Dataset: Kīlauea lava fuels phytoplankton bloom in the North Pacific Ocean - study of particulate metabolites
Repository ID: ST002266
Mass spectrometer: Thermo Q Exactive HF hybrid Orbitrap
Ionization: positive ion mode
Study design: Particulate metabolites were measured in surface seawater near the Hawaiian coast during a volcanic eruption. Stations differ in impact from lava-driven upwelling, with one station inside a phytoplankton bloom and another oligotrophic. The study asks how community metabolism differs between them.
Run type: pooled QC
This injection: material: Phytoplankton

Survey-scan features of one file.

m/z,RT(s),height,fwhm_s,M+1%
95.050,531,1.9e5,2,-
102.092,531,8.7e4,6,-
209.077,531,7.6e4,13,-
101.980,532,3.4e4,23,-
111.021,533,8.0e5,2,-
99.014,533,3.6e4,3,-
178.123,533,2.2e5,856,-
95.050,533,2.2e5,2,-
311.905,533,4.5e4,73,-
295.190,534,2.3e5,3,21
230.248,534,8.5e4,4,-
141.983,534,6.7e4,4,-
103.032,534,2.0e5,156,-
94.546,534,1.7e5,3,-
277.180,534,1.6e5,3,21
358.259,534,3.9e4,2,-
313.201,534,3.9e4,3,-
122.557,534,3.8e4,8,-
137.060,534,3.5e4,13,-
183.034,534,3.4e4,11,-
156.991,534,3.3e5,9,-
267.159,535,3.7e4,3,-
95.050,535,1.8e5,3,-
111.021,536,8.0e5,3,-
111.021,537,7.9e5,2,-
122.539,537,3.7e4,5,-
94.546,537,1.7e5,7,-
141.983,537,7.0e4,2,-
307.227,537,3.9e4,2,-
244.227,537,6.6e4,4,-
267.195,538,4.9e4,4,-
135.097,538,2.7e5,3,10
99.014,538,4.8e4,4,-
314.185,539,6.2e5,3,29
192.096,539,2.8e5,3,13
193.102,539,1.0e5,3,-
313.179,539,9.9e4,3,-
359.243,539,6.5e4,3,-
136.103,539,5.6e4,2,-
355.175,539,4.5e4,4,-
251.128,539,3.4e4,8,-
111.021,539,7.7e5,3,-
102.042,539,6.5e4,16,-
134.090,539,4.7e4,3,-
249.149,539,4.2e4,4,-
307.096,539,7.8e4,3,-
315.188,539,5.5e4,3,-
231.138,539,4.1e4,3,-
304.690,539,4.1e4,3,-
221.077,541,7.0e4,10,-
95.050,541,1.8e5,2,-
102.027,541,7.6e4,6,-
141.984,541,8.4e4,4,-
193.974,542,3.4e4,70,-
94.546,542,1.8e5,5,-
133.530,542,4.0e4,14,-
104.037,542,3.5e4,15,-
99.014,543,4.4e4,4,-
110.012,543,4.0e4,8,-
156.991,543,3.1e5,3,-
209.077,543,6.3e4,2,-
291.123,543,4.4e4,3,-
190.983,543,3.5e4,4,-
113.036,543,1.1e5,8,-
218.211,543,3.3e4,4,-
111.541,543,4.0e5,64,-
102.092,543,7.8e4,3,-
273.105,543,5.2e4,4,-
112.520,543,3.3e4,4,-
318.281,544,1.0e5,4,-
111.538,544,7.6e4,7,-
274.035,544,4.8e4,3,-
227.201,544,4.1e4,17,-
90.009,544,3.8e4,3,-
222.574,544,8.9e4,13,-
169.009,544,7.2e4,7,-
303.884,544,7.0e4,22,-
256.263,544,6.9e4,3,-
249.185,544,3.6e4,9,-
282.857,544,3.3e4,24,-
157.029,544,2.4e5,303,-
188.563,544,1.5e5,1,-
290.964,544,5.8e4,105,-
275.450,544,4.8e4,4,-
112.037,544,4.0e4,45,-
102.028,545,9.1e4,3,-
122.539,545,5.3e4,5,-
144.970,545,4.3e4,9,-
110.013,545,4.3e4,4,-
139.007,545,3.6e4,2,-
170.469,545,3.5e4,6,-
123.041,545,8.3e5,51,-
228.933,545,5.6e4,4,-
92.523,545,3.9e4,27,-
217.979,545,3.3e4,18,-
118.047,545,3.8e4,4,-
156.991,546,3.1e5,6,-
141.984,546,7.6e4,8,-
494.812,546,4.4e4,7,-
115.964,546,3.8e4,10,-
